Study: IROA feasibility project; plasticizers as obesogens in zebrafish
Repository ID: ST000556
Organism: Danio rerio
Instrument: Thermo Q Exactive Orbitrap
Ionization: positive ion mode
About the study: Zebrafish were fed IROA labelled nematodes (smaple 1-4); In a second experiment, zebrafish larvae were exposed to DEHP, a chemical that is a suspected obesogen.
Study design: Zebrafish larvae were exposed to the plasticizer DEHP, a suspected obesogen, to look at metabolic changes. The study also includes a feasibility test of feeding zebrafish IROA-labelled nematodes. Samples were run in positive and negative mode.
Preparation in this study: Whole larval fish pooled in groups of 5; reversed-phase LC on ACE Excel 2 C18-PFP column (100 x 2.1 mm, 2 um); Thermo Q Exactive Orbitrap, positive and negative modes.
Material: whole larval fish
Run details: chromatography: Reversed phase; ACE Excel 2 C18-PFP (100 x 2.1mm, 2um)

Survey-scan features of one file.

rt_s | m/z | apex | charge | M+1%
203 | 129.064 | 9.7e4 | - | -
203 | 123.044 | 8.3e4 | - | -
203 | 204.063 | 6.4e4 | 1 | 14
203 | 187.098 | 1.6e5 | - | -
203 | 210.083 | 1.5e5 | - | -
203 | 153.064 | 5.3e4 | - | -
207 | 113.023 | 5.4e4 | - | -
207 | 102.535 | 3.7e4 | - | -
208 | 166.073 | 6.1e4 | - | -
209 | 188.054 | 3.9e4 | - | -
211 | 90.976 | 9.5e4 | - | -
213 | 182.067 | 7.7e4 | - | -
214 | 181.060 | 1.6e5 | - | -
214 | 202.034 | 1.1e5 | - | -
214 | 159.535 | 8.5e4 | - | -
214 | 226.057 | 5.6e4 | - | -
214 | 148.026 | 1.8e5 | - | -
215 | 101.060 | 1.1e5 | - | -
215 | 164.092 | 4.6e4 | - | -
216 | 169.047 | 1.6e5 | - | -
216 | 122.528 | 5.8e4 | - | -
216 | 131.533 | 5.4e4 | - | -
216 | 147.065 | 1.1e5 | 1 | 7
217 | 140.982 | 7.0e4 | - | -
218 | 186.616 | 5.6e4 | 2 | 21
219 | 90.977 | 9.8e4 | - | -
226 | 90.977 | 9.6e4 | - | -
226 | 224.110 | 4.8e4 | - | -
227 | 232.128 | 8.1e4 | - | -
229 | 146.165 | 4.1e4 | - | -
230 | 204.133 | 5.3e4 | - | -
232 | 118.942 | 3.8e4 | - | -
234 | 157.973 | 1.0e5 | - | -
239 | 139.087 | 7.8e4 | - | -
243 | 204.133 | 3.9e4 | - | -
244 | 129.020 | 5.7e4 | - | -
245 | 90.977 | 1.0e5 | - | -
247 | 138.986 | 9.7e4 | - | -
248 | 139.037 | 5.6e4 | - | -
249 | 99.044 | 8.9e4 | - | -
